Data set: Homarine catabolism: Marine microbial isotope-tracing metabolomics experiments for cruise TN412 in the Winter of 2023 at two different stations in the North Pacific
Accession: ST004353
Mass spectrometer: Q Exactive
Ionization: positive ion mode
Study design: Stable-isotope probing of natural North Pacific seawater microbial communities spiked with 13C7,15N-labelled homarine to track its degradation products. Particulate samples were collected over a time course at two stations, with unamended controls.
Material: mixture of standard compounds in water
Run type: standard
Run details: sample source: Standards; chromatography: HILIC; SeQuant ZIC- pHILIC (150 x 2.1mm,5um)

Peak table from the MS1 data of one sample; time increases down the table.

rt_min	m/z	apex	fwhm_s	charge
2.35	249.145	4.5e4	9	-
2.35	84.012	3.4e4	20	-
2.35	158.081	3.0e4	22	-
2.35	244.264	2.8e4	22	-
2.35	101.060	2.6e4	14	-
2.37	164.921	1.3e5	38	-
2.37	186.076	6.1e4	7	-
2.37	166.065	5.7e4	31	-
2.37	165.068	4.8e4	29	-
2.37	192.138	3.5e4	40	-
2.37	102.055	3.3e4	30	-
2.37	160.097	2.8e4	53	-
2.37	107.086	2.7e4	19	-
2.38	175.119	1.1e5	26	-
2.38	106.087	7.5e4	17	-
2.40	125.071	1.9e5	20	-
2.40	124.041	1.7e5	37	-
2.40	224.979	5.1e4	16	-
2.40	112.175	4.9e4	21	-
2.40	94.546	4.1e4	29	-
2.40	97.040	3.5e4	158	-
2.40	150.027	3.4e4	37	-
2.40	262.888	3.3e4	21	-
2.40	340.349	3.1e4	26	-
2.41	112.421	3.4e4	14	-
2.41	188.128	3.3e4	66	-
2.41	152.047	2.9e4	24	-
2.43	313.143	3.4e4	15	-
2.43	156.991	3.3e4	25	-
2.45	74.061	2.3e5	8	-
2.45	239.149	3.6e4	12	-
2.45	186.222	3.1e4	18	-
2.45	431.385	3.0e4	9	-
2.46	151.062	1.4e5	18	-
2.46	106.087	6.5e4	104	-
2.46	114.128	4.6e4	22	-
2.46	329.280	4.3e4	65	-
2.46	115.087	3.9e4	7	-
2.46	144.077	3.7e4	30	-
2.46	91.051	3.7e4	17	-
2.46	123.067	3.2e4	9	-
2.46	94.547	3.0e4	14	-
2.46	116.082	2.9e4	16	-
2.46	153.077	2.7e4	20	-
2.46	142.098	2.6e4	7	-
2.46	193.002	2.6e4	31	-
2.48	204.913	3.5e4	34	-
2.48	89.080	3.4e4	23	-
2.48	214.180	2.6e4	9	-
2.48	274.057	2.6e4	30	-
2.49	112.062	2.9e4	24	-
2.54	310.311	2.7e4	10	-
2.56	88.051	3.5e4	33	-
2.59	166.046	4.5e4	23	-
2.59	239.148	2.8e4	21	-
2.60	106.052	2.6e4	6	-
2.62	153.139	3.5e4	54	-
2.63	120.972	3.7e4	32	-
2.63	102.034	3.5e4	52	-
2.65	186.944	5.3e4	41	-
2.65	144.928	3.1e4	36	-
2.65	297.041	2.9e4	7	-
2.65	171.138	2.7e4	38	-
2.68	213.094	3.1e4	9	-
2.68	304.248	3.0e4	32	-
2.69	192.138	2.8e4	26	-
2.71	73.066	3.5e4	56	-
2.71	139.123	2.7e4	7	-
2.73	241.004	3.4e4	51	-
2.73	159.031	3.1e4	50	-
2.76	94.546	4.8e4	26	-
2.77	373.036	1.4e5	16	-
2.77	96.045	6.5e4	17	-
2.77	112.421	3.9e4	13	-
2.77	155.012	3.1e4	11	-
2.77	418.094	3.0e4	7	-
2.77	89.060	3.0e4	22	-
2.77	60.057	2.6e4	34	-
2.79	124.052	8.8e4	11	-
2.79	216.095	4.1e4	13	-
2.79	520.356	2.8e4	10	-
2.79	97.065	2.7e4	31	-
2.80	112.051	5.9e4	19	-
2.80	102.128	2.8e4	63	-
2.83	113.071	2.6e5	4	-
2.83	117.066	2.4e5	4	-
2.83	125.038	2.3e5	4	-
2.83	164.093	2.3e5	4	-
2.83	102.067	2.3e5	5	-
2.83	126.066	2.2e5	4	-
2.83	128.082	2.2e5	5	-
2.83	139.098	2.1e5	8	-
2.83	149.082	2.1e5	9	-
2.83	167.093	2.0e5	7	-
2.83	166.098	2.0e5	4	-
2.83	89.072	2.0e5	5	-
2.83	111.092	1.9e5	4	-
2.83	138.066	1.9e5	4	-
2.83	152.082	1.9e5	6	-
2.83	125.071	1.8e5	4	-
2.83	165.114	1.6e5	4	-
2.83	109.076	1.5e5	5	-
2.83	108.056	1.4e5	5	-
2.83	82.014	1.4e5	8	-
2.83	156.077	1.4e5	6	-
2.83	114.067	1.3e5	5	-
2.83	148.087	1.3e5	3	-
2.83	127.087	1.2e5	4	-
2.83	100.051	1.1e5	5	-
2.83	195.088	1.0e5	4	-
2.83	87.092	9.7e4	4	-
2.83	195.124	9.7e4	5	-
2.83	82.538	9.0e4	19	-
2.83	164.082	8.0e4	6	-
2.83	144.077	7.9e4	5	-
2.83	100.040	6.6e4	5	-
2.83	85.040	4.6e4	16	-
2.83	230.140	4.4e4	7	-
2.83	239.149	4.4e4	31	-
2.83	72.045	4.0e4	12	-
2.83	111.081	2.8e4	7	-
2.85	157.097	3.1e4	20	-
2.85	111.117	2.7e4	13	-
2.86	124.053	6.1e4	7	-
2.88	144.982	2.3e5	66	-
2.88	93.070	1.7e5	89	-
2.88	177.055	5.8e4	20	-
2.88	212.033	5.5e4	22	-
2.88	208.170	4.0e4	15	-
2.88	215.164	2.9e4	9	-
2.88	429.279	2.7e4	12	-
2.89	91.030	8.8e4	72	-
2.89	355.934	3.4e4	73	-
2.89	520.355	3.0e4	6	-
2.91	112.025	3.5e4	102	-
2.93	146.980	9.7e4	64	-
2.93	112.421	5.0e4	7	-
2.93	256.059	2.9e4	8	-
2.93	438.380	2.9e4	8	-
2.94	124.044	3.4e4	32	-
2.94	436.343	3.4e4	31	-
2.96	316.285	2.6e4	13	-
2.97	420.146	3.2e4	21	-
2.97	193.002	2.8e4	10	-
2.99	125.096	3.1e4	10	-
3.00	69.045	1.3e5	13	-
3.00	245.194	3.6e4	36	-
3.02	353.936	8.2e4	36	-
3.02	313.144	3.9e4	26	-
3.02	335.978	3.2e4	23	-
3.02	233.112	2.9e4	7	-
3.03	122.027	1.3e5	21	-
3.03	91.042	3.1e4	47	-
3.03	150.027	2.7e4	13	-
3.05	112.051	5.0e4	15	-
3.05	164.136	2.6e4	51	-
3.06	216.095	3.2e4	13	-
3.08	112.087	8.1e4	7	-
3.08	112.421	4.9e4	7	-
3.08	112.175	4.2e4	13	-
3.08	94.546	3.9e4	7	-
3.08	104.037	3.3e4	18	-
3.08	165.068	3.2e4	14	-
3.08	245.096	2.6e4	18	-
3.10	171.014	1.2e5	12	-
3.10	371.327	3.8e4	21	-
3.11	250.051	6.2e4	25	-
3.11	235.081	5.3e4	34	-
3.11	228.232	3.7e4	61	-
3.14	158.045	6.1e4	22	-
3.14	231.073	3.5e4	8	-
3.14	89.060	3.4e4	23	-
3.14	199.181	2.8e4	16	-
3.14	152.057	2.8e4	6	-
3.16	127.050	1.6e5	17	-
3.16	110.097	7.5e4	276	-
3.16	235.129	5.4e4	14	-
3.16	431.384	2.9e4	7	-
3.19	474.201	3.8e4	34	-
3.19	139.988	3.6e4	14	-
3.19	193.002	2.8e4	7	-
3.21	112.421	4.6e4	10	-
3.21	106.066	3.7e4	37	-
3.22	241.004	3.5e4	28	-
3.22	108.081	3.2e4	19	-
3.22	210.017	2.9e4	10	-
3.24	520.356	4.8e4	26	-
3.24	228.123	3.5e4	34	-
3.24	365.207	3.4e4	22	-
3.24	219.048	2.9e4	23	-
3.24	66.035	2.6e4	8	-
3.25	105.045	5.9e4	28	-
3.25	330.264	2.7e4	8	-
3.27	104.107	5.2e4	32	-
3.27	115.039	3.3e4	16	-
3.27	239.149	3.0e4	10	-
3.27	310.311	2.8e4	35	-
3.27	130.061	2.7e4	8	-
3.27	199.181	2.7e4	9	-
3.28	339.162	3.5e4	8	-
